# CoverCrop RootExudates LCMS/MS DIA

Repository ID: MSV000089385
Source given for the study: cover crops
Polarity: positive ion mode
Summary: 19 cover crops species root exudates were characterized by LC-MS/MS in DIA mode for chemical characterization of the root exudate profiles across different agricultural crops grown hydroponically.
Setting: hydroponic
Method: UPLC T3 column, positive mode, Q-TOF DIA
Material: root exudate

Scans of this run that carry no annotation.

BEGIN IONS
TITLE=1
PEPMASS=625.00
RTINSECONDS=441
286.2525 13
298.2534 11
300.2687 9
353.0715 16
421.3463 13
423.3619 9
431.2611 15
439.3569 36
440.3604 10
505.3344 100
506.3378 24
511.1569 19
597.2876 13
597.3776 8
END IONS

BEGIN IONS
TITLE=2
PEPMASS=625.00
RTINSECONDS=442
207.0655 9
265.1078 9
286.2528 12
298.2530 8
353.0714 12
421.3460 9
431.2612 11
439.3567 26
440.3606 8
505.3347 100
506.3378 24
511.1576 38
512.1603 9
597.2886 11
END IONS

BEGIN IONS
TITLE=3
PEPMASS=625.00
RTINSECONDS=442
149.0237 9
207.0656 12
265.1077 12
286.2530 12
298.2526 8
353.0717 8
355.0814 9
431.2614 9
439.3568 17
505.3345 100
506.3380 24
511.1570 63
512.1606 16
597.2879 9
END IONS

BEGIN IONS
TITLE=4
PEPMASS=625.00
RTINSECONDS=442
149.0238 10
207.0655 13
265.1073 13
286.2533 12
297.0400 7
298.2531 8
300.2691 7
355.0810 9
439.3567 8
471.1652 10
505.3347 100
506.3381 24
511.1576 75
512.1612 19
END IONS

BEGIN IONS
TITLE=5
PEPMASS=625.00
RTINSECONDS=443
149.0235 8
189.0555 7
207.0657 11
265.1076 12
268.2064 6
286.2532 12
298.2531 8
300.2690 7
355.0815 8
471.1649 8
505.3346 100
506.3385 25
511.1574 67
512.1611 17
END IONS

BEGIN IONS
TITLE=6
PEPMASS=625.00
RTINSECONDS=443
149.0235 7
207.0654 9
265.1071 8
268.2061 6
286.2534 12
298.2532 8
300.2691 7
355.0815 6
471.1658 5
505.3346 100
506.3385 24
511.1573 44
512.1616 11
549.3601 5
END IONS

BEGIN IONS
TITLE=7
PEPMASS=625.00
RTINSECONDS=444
149.0236 6
207.0655 7
265.1066 6
268.2066 6
286.2530 13
298.2530 10
300.2681 6
423.3620 12
441.3721 11
505.3345 100
506.3383 24
511.1571 30
512.1614 7
549.3597 7
END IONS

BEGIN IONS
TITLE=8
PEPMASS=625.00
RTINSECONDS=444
207.0656 7
222.1280 9
268.2065 7
286.2531 15
298.2530 11
423.3619 29
424.3653 9
441.3727 29
442.3760 9
505.3344 100
506.3382 24
511.1571 26
549.3599 9
599.3938 12
END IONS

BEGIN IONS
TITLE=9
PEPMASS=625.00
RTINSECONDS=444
207.0657 9
222.1282 15
286.2535 16
298.2536 11
423.3625 48
424.3654 15
441.3727 49
442.3766 16
505.3344 100
506.3385 25
511.1573 44
512.1609 11
549.3608 12
599.3941 21
END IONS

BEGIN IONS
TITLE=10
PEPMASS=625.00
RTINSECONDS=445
207.0656 15
222.1279 20
286.2535 18
298.2531 13
423.3620 61
424.3658 18
441.3728 67
442.3761 20
505.3347 100
506.3387 24
511.1577 83
512.1611 22
549.3613 17
599.3937 27
END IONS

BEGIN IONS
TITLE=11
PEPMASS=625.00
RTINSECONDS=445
207.0658 16
222.1283 17
286.2534 15
407.3678 16
423.3625 47
425.3769 17
441.3732 52
442.3767 17
505.3350 75
506.3384 18
511.1580 100
512.1618 26
549.3608 17
599.3947 21
END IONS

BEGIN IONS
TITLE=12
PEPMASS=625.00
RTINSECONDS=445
149.0237 15
207.0654 16
265.1070 15
286.2533 13
355.0814 14
407.3670 31
423.3621 31
425.3775 27
441.3728 33
505.3348 47
511.1576 100
512.1611 25
549.3603 15
599.3935 13
END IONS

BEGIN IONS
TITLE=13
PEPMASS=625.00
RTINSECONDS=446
149.0234 14
203.1795 13
207.0655 17
265.1074 14
355.0812 15
407.3672 45
408.3704 13
423.3619 19
425.3774 31
441.3724 20
505.3345 31
511.1571 100
512.1607 25
549.3601 14
END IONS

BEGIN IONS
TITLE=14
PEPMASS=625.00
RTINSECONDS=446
149.0239 15
203.1794 16
207.0657 18
217.1950 14
355.0814 14
407.3676 59
408.3706 18
423.3629 14
425.3777 37
441.3735 14
505.3345 26
511.1578 100
512.1615 26
549.3605 15
END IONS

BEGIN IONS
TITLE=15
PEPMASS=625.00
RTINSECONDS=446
95.0857 15
109.1012 16
149.0233 16
189.1638 16
203.1793 21
207.0655 20
217.1951 19
407.3671 76
408.3704 24
425.3775 50
505.3346 26
511.1574 100
512.1602 25
549.3594 21
END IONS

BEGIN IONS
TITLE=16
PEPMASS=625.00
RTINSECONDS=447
95.0858 19
189.1636 19
203.1795 24
207.0657 23
217.1951 21
286.2531 21
353.0716 20
407.3673 92
408.3707 29
425.3780 62
505.3340 26
511.1573 100
512.1616 26
549.3599 26
END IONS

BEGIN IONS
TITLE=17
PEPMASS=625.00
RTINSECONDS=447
203.1798 23
207.0653 23
217.1954 21
229.0475 20
286.2532 25
353.0715 20
407.3672 89
408.3704 28
425.3780 67
426.3808 19
505.3339 26
511.1573 100
512.1613 24
549.3600 34
END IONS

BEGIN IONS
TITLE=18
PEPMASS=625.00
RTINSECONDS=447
203.1797 18
207.0656 22
229.0475 19
286.2525 28
298.2534 21
353.0714 20
407.3673 74
408.3710 23
425.3777 64
426.3810 18
505.3343 23
511.1577 100
512.1616 25
549.3604 37
END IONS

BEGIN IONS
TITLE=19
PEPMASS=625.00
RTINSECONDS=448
135.0808 22
207.0657 22
252.1754 25
286.2535 32
298.2534 22
300.2686 19
407.3674 58
424.1726 25
425.3780 52
443.2341 19
505.3333 20
511.1574 100
512.1609 25
549.3600 39
END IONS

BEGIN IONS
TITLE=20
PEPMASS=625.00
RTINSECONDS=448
135.0810 28
207.0668 24
252.1750 30
286.2535 33
298.2537 28
300.2689 24
407.3675 34
424.1738 38
425.3781 33
443.2331 32
511.1581 100
512.1613 24
549.3608 38
593.3873 24
END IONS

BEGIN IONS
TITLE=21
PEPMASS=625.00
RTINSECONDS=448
135.0810 41
207.0659 27
222.1281 28
252.1757 33
268.2063 27
286.2534 44
298.2531 37
300.2688 36
424.1736 54
443.2330 44
511.1583 100
512.1613 26
549.3606 42
593.3871 40
END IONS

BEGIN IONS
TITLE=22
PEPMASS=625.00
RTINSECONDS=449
135.0811 54
207.0655 32
222.1283 40
252.1754 35
266.1913 30
268.2063 41
286.2529 63
298.2537 54
300.2691 57
424.1735 73
443.2328 43
511.1581 100
549.3607 52
593.3865 65
END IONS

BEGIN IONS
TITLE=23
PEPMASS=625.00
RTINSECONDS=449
135.0810 41
268.2059 34
286.2532 54
298.2531 50
300.2686 52
407.3675 31
421.3461 36
424.1734 47
425.3781 34
439.3572 100
511.1580 53
549.3603 37
593.3862 70
597.3754 44
END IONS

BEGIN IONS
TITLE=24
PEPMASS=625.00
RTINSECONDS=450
256.2065 14
268.2066 15
286.2530 25
298.2536 21
300.2687 22
407.3665 19
421.3461 36
425.3770 20
439.3570 100
440.3602 29
593.3862 34
597.3767 40
598.3807 16
615.3894 19
END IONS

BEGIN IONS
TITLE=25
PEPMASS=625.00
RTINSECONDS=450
163.0608 12
268.2064 11
286.2531 20
298.2536 17
300.2688 18
407.3675 15
421.3463 37
425.3779 17
439.3572 100
440.3607 32
593.3860 27
597.3779 40
598.3810 15
615.3881 19
END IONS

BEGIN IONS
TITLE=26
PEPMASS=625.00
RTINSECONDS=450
135.0806 14
268.2057 12
286.2533 18
298.2531 14
300.2689 15
407.3669 11
421.3464 36
425.3773 14
439.3567 100
440.3605 31
593.3858 24
597.3772 37
598.3808 14
615.3884 17
END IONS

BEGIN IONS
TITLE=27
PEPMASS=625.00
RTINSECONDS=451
135.0807 33
268.2064 18
286.2531 23
298.2534 17
300.2691 18
328.1523 13
421.3463 37
439.3571 100
440.3606 31
503.3194 15
593.3862 29
597.3771 34
598.3802 13
615.3882 16
END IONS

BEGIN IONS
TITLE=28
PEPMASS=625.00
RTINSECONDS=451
107.0497 15
135.0807 76
201.0471 14
268.2062 27
286.2531 27
298.2539 23
300.2687 22
328.1521 38
421.3464 37
439.3573 100
440.3609 30
503.3185 22
593.3866 36
597.3763 31
END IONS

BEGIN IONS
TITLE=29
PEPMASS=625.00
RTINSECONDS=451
107.0496 17
135.0807 100
268.2064 27
286.2529 25
298.2533 23
300.2692 26
328.1520 56
421.3458 25
435.2708 26
439.3565 66
440.3604 20
503.3185 24
593.3860 31
597.3746 19
END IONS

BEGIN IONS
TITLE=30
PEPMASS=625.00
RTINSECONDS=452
107.0493 18
135.0808 100
256.2065 15
268.2065 26
286.2530 25
298.2529 22
300.2687 29
328.1523 58
371.2396 13
421.3467 15
435.2716 50
439.3566 39
503.3190 23
593.3865 27
END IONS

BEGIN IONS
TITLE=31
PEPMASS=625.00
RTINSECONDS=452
135.0808 100
201.0476 19
256.2063 26
268.2067 31
286.2532 33
298.2535 31
300.2692 39
328.1526 60
391.2455 23
435.2719 90
436.2750 21
439.3564 24
503.3191 29
593.3867 30
END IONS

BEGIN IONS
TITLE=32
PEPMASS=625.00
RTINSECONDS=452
135.0807 71
201.0474 26
256.2064 29
268.2068 30
286.2529 39
298.2535 38
300.2695 51
328.1523 39
391.2445 25
435.2721 100
436.2755 23
503.3194 33
583.3093 26
593.3868 28
END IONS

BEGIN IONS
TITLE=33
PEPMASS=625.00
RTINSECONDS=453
135.0809 58
256.2066 35
268.2063 39
280.2061 31
282.2219 33
286.2536 58
288.2691 31
298.2529 53
300.2688 74
391.2444 34
435.2716 100
497.2712 39
503.3189 45
583.3108 38
END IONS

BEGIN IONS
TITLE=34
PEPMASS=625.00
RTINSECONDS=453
135.0811 44
268.2062 44
279.0940 38
282.2216 37
286.2533 69
288.2686 47
298.2531 61
300.2691 100
312.2689 41
391.2452 36
435.2722 68
497.2712 56
503.3188 52
583.3121 37
END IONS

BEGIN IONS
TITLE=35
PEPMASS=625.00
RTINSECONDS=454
84.9599 31
201.0471 33
268.2069 40
279.0939 32
280.2057 33
282.2211 38
286.2529 65
288.2686 62
298.2531 62
300.2691 100
312.2685 41
435.2702 30
497.2708 40
503.3186 44
END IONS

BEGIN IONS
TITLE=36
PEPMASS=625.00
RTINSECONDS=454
84.9600 32
201.0468 34
268.2066 45
279.0941 34
280.2057 36
282.2222 39
284.2373 33
286.2533 66
288.2683 69
298.2530 62
300.2688 100
312.2694 42
382.1619 36
503.3179 36
END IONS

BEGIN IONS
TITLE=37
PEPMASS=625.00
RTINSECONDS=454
201.0472 37
236.1436 42
268.2066 49
280.2070 42
282.2225 43
284.2373 35
286.2530 68
288.2691 64
298.2529 61
300.2687 100
312.2685 38
335.2196 39
382.1618 58
435.2723 36
END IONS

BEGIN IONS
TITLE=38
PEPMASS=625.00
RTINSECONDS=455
201.0470 44
236.1447 66
268.2060 46
279.0942 43
280.2061 39
282.2215 36
286.2532 64
288.2688 48
298.2534 66
300.2687 100
312.2690 42
335.2188 41
382.1636 61
435.2723 64
END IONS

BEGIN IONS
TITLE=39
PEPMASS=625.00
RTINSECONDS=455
236.1439 85
268.2061 42
279.0944 34
286.2534 51
288.2693 42
298.2534 54
300.2692 100
312.2689 45
333.1043 34
335.2198 33
339.1221 38
382.1630 37
391.2450 36
435.2715 69
END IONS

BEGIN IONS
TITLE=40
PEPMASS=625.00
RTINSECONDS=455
201.0470 32
236.1440 100
268.2066 36
279.0940 30
280.2057 26
286.2533 41
288.2694 34
298.2532 46
300.2690 97
312.2685 47
333.1048 25
339.1212 29
391.2454 28
435.2716 53
END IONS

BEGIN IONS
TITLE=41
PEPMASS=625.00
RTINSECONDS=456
201.0475 25
221.1206 24
236.1445 100
268.2065 31
279.0946 27
282.2227 22
286.2531 33
288.2699 30
298.2536 37
300.2696 86
302.2844 24
312.2688 45
391.2452 26
435.2716 34
END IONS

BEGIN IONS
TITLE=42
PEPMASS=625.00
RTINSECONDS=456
201.0469 27
221.1207 27
236.1437 100
256.2059 28
268.2066 38
279.0937 28
286.2530 35
288.2683 29
298.2536 38
300.2686 80
302.2837 28
312.2688 50
384.1786 34
437.1928 31
END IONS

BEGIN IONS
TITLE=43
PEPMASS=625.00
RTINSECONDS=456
145.1013 38
201.0477 39
236.1440 100
256.2063 53
268.2063 54
286.2531 48
298.2536 51
300.2692 92
312.2688 63
384.1794 51
421.3460 38
437.1933 46
439.3573 77
449.2509 38
END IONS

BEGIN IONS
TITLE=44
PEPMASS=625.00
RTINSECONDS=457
145.1012 42
236.1446 50
256.2068 42
268.2066 39
286.2534 33
298.2529 36
300.2687 62
312.2695 50
391.2452 30
421.3468 44
439.3574 100
449.2521 30
479.2973 39
597.3746 35
END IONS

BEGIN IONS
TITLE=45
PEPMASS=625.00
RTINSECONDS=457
145.1013 26
256.2065 22
268.2059 21
298.2532 18
300.2686 31
312.2689 25
391.2452 19
407.3674 16
421.3464 39
425.3778 16
439.3571 100
440.3607 31
479.2970 28
597.3768 31
END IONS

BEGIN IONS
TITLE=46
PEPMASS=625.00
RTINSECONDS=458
145.1010 10
300.2689 13
312.2685 10
407.3672 10
421.3461 36
422.3492 12
425.3771 10
439.3567 100
440.3601 32
479.2974 12
490.2312 9
597.3777 31
598.3814 12
615.3888 13
END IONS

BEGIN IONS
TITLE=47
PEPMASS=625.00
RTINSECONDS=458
300.2686 8
421.3467 37
422.3502 11
423.3602 7
435.2715 6
439.3575 100
440.3606 31
457.3683 7
490.2329 7
597.3787 31
598.3815 12
603.4256 6
611.3044 15
615.3900 13
END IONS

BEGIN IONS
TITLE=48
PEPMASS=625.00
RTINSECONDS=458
300.2686 7
421.3467 36
422.3500 11
423.3598 6
439.3571 100
440.3605 31
457.3677 7
490.2329 7
597.3782 32
598.3823 11
603.4250 6
611.3042 23
612.3074 7
615.3892 14
END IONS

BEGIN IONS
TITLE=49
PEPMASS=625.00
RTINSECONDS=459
300.2685 8
421.3463 36
422.3493 11
435.2715 6
439.3571 100
440.3603 31
457.3675 7
485.3260 8
490.2319 7
597.3783 32
598.3817 12
611.3040 34
612.3080 10
615.3888 14
END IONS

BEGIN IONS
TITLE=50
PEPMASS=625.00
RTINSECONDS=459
266.1909 21
300.2691 20
421.3466 38
422.3498 11
435.2715 12
439.3571 100
440.3605 30
485.3266 33
490.2323 13
597.3779 31
598.3818 12
611.3040 59
612.3082 19
615.3892 14
END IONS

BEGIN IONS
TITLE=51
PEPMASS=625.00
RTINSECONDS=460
266.1911 44
300.2691 43
312.2687 18
421.3462 36
435.2710 21
439.3570 100
440.3599 29
485.3269 58
486.3298 17
490.2336 18
567.3295 17
597.3778 31
611.3046 62
612.3080 19
END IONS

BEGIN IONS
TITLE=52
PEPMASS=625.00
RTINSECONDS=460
135.0810 33
266.1908 89
268.2063 43
288.2690 32
298.2531 34
300.2688 100
312.2686 38
421.3460 32
435.2705 43
439.3558 84
453.1889 31
485.3262 84
587.1161 34
611.3042 68
END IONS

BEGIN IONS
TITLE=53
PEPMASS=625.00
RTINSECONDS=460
201.0469 33
229.0509 36
266.1908 75
268.2067 53
280.2059 34
286.2538 34
288.2690 34
298.2528 37
300.2689 100
312.2688 39
435.2714 43
439.3566 33
485.3258 41
536.3193 35
END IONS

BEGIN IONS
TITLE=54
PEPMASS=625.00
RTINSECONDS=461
229.0505 36
250.1599 34
266.1904 62
268.2065 63
280.2065 34
286.2532 34
288.2691 38
298.2530 41
300.2689 100
312.2697 46
314.2845 39
397.1837 40
435.2712 41
479.2979 34
END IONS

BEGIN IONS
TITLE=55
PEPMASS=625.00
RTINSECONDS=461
201.0471 35
229.0507 37
250.1595 36
266.1899 53
268.2063 66
279.0943 33
286.2527 34
288.2685 39
298.2532 43
300.2690 100
312.2689 40
314.2841 54
397.1841 48
435.2707 39
END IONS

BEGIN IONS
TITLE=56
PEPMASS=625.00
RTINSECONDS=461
201.0474 33
250.1596 37
266.1911 53
268.2066 71
280.2063 33
282.2224 34
286.2529 38
288.2688 37
298.2534 44
300.2693 100
312.2692 45
314.2849 48
329.1368 68
397.1843 50
END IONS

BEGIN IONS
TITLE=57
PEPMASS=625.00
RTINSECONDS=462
105.0337 25
201.0473 16
250.1598 16
266.1912 24
268.2066 31
279.0949 17
286.2538 17
288.2683 17
298.2536 19
300.2692 46
312.2696 20
329.1367 100
330.1405 19
397.1840 18
END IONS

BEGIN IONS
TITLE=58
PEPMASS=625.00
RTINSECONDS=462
77.0391 7
105.0340 22
201.0470 6
266.1906 9
268.2069 10
288.2690 6
298.2539 8
300.2686 16
312.2686 8
329.1366 100
330.1401 18
399.1992 7
435.2715 7
437.2282 7
END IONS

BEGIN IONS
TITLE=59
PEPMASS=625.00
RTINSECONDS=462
77.0391 7
105.0341 26
141.0701 5
154.0773 5
169.1013 5
266.1908 5
268.2063 6
298.2531 4
300.2694 11
312.2694 5
329.1367 100
330.1395 20
399.2004 6
435.2714 5
END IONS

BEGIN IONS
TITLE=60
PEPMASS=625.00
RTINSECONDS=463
77.0390 8
105.0340 29
128.0622 5
141.0701 6
153.0698 5
154.0777 6
169.1012 6
173.0582 4
300.2689 8
323.1470 5
329.1369 100
330.1396 23
399.1998 5
435.2711 5
END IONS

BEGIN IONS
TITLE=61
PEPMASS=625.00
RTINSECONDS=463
77.0390 8
105.0340 32
128.0623 6
141.0703 8
153.0696 5
154.0773 7
169.1017 7
173.0581 5
300.2692 8
323.1477 8
329.1374 100
330.1400 24
399.2002 6
479.2982 5
END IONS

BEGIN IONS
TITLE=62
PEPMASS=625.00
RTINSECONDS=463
77.0390 8
105.0339 32
128.0621 6
141.0704 8
153.0697 6
154.0777 7
169.1014 7
300.2690 7
323.1472 14
329.1370 100
330.1397 23
399.2005 7
435.2713 5
479.2976 5
END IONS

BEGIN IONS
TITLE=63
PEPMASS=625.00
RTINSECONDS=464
77.0390 9
105.0339 31
128.0623 7
141.0704 8
153.0696 6
154.0777 7
169.1014 7
300.2694 9
314.2846 6
323.1476 19
329.1374 100
330.1402 21
398.2415 7
399.2009 11
END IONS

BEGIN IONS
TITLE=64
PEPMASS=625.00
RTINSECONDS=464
77.0389 8
91.0547 6
105.0340 29
128.0623 6
141.0701 8
154.0776 7
169.1015 7
300.2693 10
323.1475 23
329.1369 100
330.1402 20
398.2419 8
399.1994 21
435.2704 6
END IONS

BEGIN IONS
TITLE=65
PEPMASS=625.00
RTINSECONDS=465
77.0392 8
105.0339 29
141.0699 8
169.1014 8
268.2067 8
300.2692 14
312.2696 8
323.1469 25
329.1364 100
330.1398 18
399.1998 45
400.2029 8
435.2681 8
445.3134 9
END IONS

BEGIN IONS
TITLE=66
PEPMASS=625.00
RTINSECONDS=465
105.0339 26
268.2067 14
279.0948 9
300.2689 24
312.2692 14
323.1471 26
329.1366 100
330.1399 17
399.1994 91
400.2036 19
435.2658 15
445.3136 13
536.3199 11
617.1852 9
END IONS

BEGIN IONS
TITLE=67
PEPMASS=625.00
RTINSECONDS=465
105.0340 15
219.1747 12
268.2062 16
268.2642 17
300.2693 27
312.2690 17
323.1463 14
329.1366 53
399.1995 100
400.2028 18
435.2661 19
445.3129 11
536.3203 18
617.1849 14
END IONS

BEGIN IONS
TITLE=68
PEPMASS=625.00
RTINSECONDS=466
201.0467 14
219.1748 36
268.2067 20
268.2646 27
300.2693 38
302.3036 44
312.2692 23
313.1423 17
329.1364 29
399.1995 100
400.2032 19
435.2678 25
536.3204 23
617.1851 18
END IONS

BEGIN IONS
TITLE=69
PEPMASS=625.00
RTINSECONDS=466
219.1747 55
268.2062 23
268.2643 28
279.0935 15
298.2531 16
300.2686 42
302.3048 100
303.3076 19
312.2688 28
313.1418 24
399.1993 72
435.2691 30
536.3196 17
617.1841 24
END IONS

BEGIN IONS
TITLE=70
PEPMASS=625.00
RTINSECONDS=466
219.1747 34
266.1904 11
268.2064 15
268.2639 13
288.2692 11
298.2536 12
300.2690 33
302.3053 100
303.3083 19
312.2689 20
313.1416 19
399.1994 30
435.2709 23
617.1848 18
END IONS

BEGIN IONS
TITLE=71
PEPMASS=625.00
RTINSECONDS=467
219.1752 24
266.1913 13
268.2063 16
279.0939 12
288.2690 13
298.2540 14
300.2693 37
302.3052 100
303.3081 19
312.2692 22
313.1417 21
399.1998 21
435.2717 24
617.1840 20
END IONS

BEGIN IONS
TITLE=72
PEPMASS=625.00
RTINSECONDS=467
219.1748 18
268.2066 23
279.0941 19
280.2065 18
298.2536 21
300.2693 56
302.3055 100
312.2693 31
313.1422 30
329.1373 28
399.1993 22
435.2722 31
439.3571 31
617.1849 29
END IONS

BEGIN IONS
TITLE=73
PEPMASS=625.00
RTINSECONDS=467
258.2797 36
268.2061 33
288.2677 28
298.2529 28
300.2691 81
302.3039 74
312.2686 48
313.1421 36
323.1467 35
329.1367 100
421.3472 34
435.2718 36
439.3566 61
617.1848 44
END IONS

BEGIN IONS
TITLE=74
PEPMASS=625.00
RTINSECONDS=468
105.0340 20
155.0854 19
201.0470 16
258.2800 39
268.2064 20
300.2694 45
302.3020 18
312.2692 26
323.1476 24
329.1362 100
330.1401 18
421.3458 16
439.3563 31
617.1839 20
END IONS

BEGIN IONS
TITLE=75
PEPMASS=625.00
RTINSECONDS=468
105.0340 21
155.0852 19
258.2800 31
268.2064 13
288.2691 11
300.2687 30
312.2690 18
323.1472 16
329.1367 100
330.1396 17
399.1992 13
439.3571 16
539.2110 17
617.1840 12
END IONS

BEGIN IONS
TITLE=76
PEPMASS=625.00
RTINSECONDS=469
105.0338 22
128.0616 11
129.0694 12
155.0851 23
258.2794 28
268.2065 14
300.2689 30
312.2686 18
323.1469 13
329.1360 100
330.1393 18
399.1984 14
423.3622 12
539.2103 42
END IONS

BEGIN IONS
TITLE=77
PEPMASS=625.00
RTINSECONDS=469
105.0336 23
155.0842 24
258.2792 21
281.1000 20
300.2687 33
312.2686 20
329.1356 100
330.1392 18
367.1368 17
399.1999 16
423.3617 37
489.3382 17
539.2099 77
540.2133 20
END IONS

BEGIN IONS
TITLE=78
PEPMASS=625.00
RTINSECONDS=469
155.0829 21
215.1793 26
281.1001 27
300.2687 36
312.2684 21
329.1371 79
353.0715 21
367.1369 23
405.3513 21
423.3621 79
424.3649 24
489.3387 21
539.2103 100
540.2144 24
END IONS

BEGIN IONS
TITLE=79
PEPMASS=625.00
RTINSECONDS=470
215.1801 35
279.0942 17
281.1005 17
289.1153 17
300.2688 32
312.2690 21
314.2843 19
329.1364 42
353.0721 25
405.3515 30
423.3625 100
424.3658 32
539.2102 72
540.2135 18
END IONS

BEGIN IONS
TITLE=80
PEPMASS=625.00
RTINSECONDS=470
201.0463 18
215.1797 35
279.0936 16
289.1152 19
300.2690 32
312.2691 22
314.2842 25
329.1368 20
353.0722 25
405.3519 32
423.3627 100
424.3660 32
453.1154 17
539.2108 45
END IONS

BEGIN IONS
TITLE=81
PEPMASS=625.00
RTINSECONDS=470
201.0469 23
215.1794 32
279.0941 21
289.1157 28
300.2689 38
312.2688 28
314.2844 30
353.0714 23
405.3514 28
423.3627 100
424.3659 30
539.2111 25
597.3251 22
609.1591 21
END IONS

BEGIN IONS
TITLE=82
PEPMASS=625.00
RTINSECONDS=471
201.0471 31
207.0655 29
215.1794 30
268.2074 27
279.0939 28
289.1150 46
300.2695 60
312.2697 48
314.2851 45
405.3521 28
423.3625 100
424.3666 33
597.3249 58
609.1578 42
END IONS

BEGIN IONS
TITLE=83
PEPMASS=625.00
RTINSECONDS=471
201.0468 41
207.0663 39
265.1072 38
268.2062 39
279.0941 40
289.1155 72
300.2687 81
312.2692 66
314.2837 54
329.1360 53
423.3617 79
479.2975 41
597.3240 100
609.1583 85
END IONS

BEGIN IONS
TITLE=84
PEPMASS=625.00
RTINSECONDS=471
201.0470 36
250.1600 32
268.2062 34
279.0938 39
289.1151 56
300.2687 65
312.2688 60
314.2837 47
329.1368 100
423.3614 32
479.2983 45
563.3768 38
597.3243 73
609.1586 100
END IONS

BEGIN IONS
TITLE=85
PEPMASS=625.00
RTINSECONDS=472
155.0854 26
207.0659 19
268.2063 20
289.1148 31
300.2687 40
312.2686 33
314.2850 27
329.1361 100
330.1397 19
479.2980 27
563.3754 27
597.3242 27
609.1584 67
610.1619 19
END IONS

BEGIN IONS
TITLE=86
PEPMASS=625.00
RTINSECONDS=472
129.0694 15
155.0854 24
159.0441 17
268.2061 16
289.1147 19
300.2691 30
312.2689 25
314.2840 21
329.1366 100
330.1403 19
479.2972 17
563.3761 27
609.1583 55
610.1622 17
END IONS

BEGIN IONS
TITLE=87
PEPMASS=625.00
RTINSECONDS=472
128.0619 15
155.0849 23
159.0434 17
207.0656 15
279.0942 15
289.1144 15
300.2691 30
312.2689 25
314.2845 21
329.1361 100
330.1399 17
563.3762 34
609.1577 60
610.1610 18
END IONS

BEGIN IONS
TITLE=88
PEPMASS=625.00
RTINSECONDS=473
155.0852 25
201.0469 18
207.0659 23
229.0475 19
268.2061 18
300.2700 39
312.2688 27
314.2842 29
323.1469 23
329.1363 100
409.1839 24
563.3763 56
609.1583 95
610.1617 29
END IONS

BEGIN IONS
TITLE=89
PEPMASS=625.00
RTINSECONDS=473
207.0654 20
229.0471 19
268.2059 15
300.2706 33
312.2689 22
314.2841 27
323.1474 25
329.1360 51
409.1836 60
533.3648 18
563.3763 59
564.3799 17
609.1577 100
610.1616 29
END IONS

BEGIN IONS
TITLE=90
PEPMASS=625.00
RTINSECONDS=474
207.0656 18
229.0477 16
300.2706 22
312.2693 15
314.2848 18
323.1472 17
329.1364 17
409.1836 100
410.1872 21
413.1243 13
563.3761 54
564.3802 15
609.1580 89
610.1620 25
END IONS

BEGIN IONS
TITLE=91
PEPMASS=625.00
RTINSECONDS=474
203.1068 9
207.0660 11
229.0475 11
300.2696 13
312.2686 9
314.2840 9
401.1729 7
409.1832 100
410.1868 20
413.1223 7
563.3765 40
564.3796 11
609.1576 54
610.1613 17
END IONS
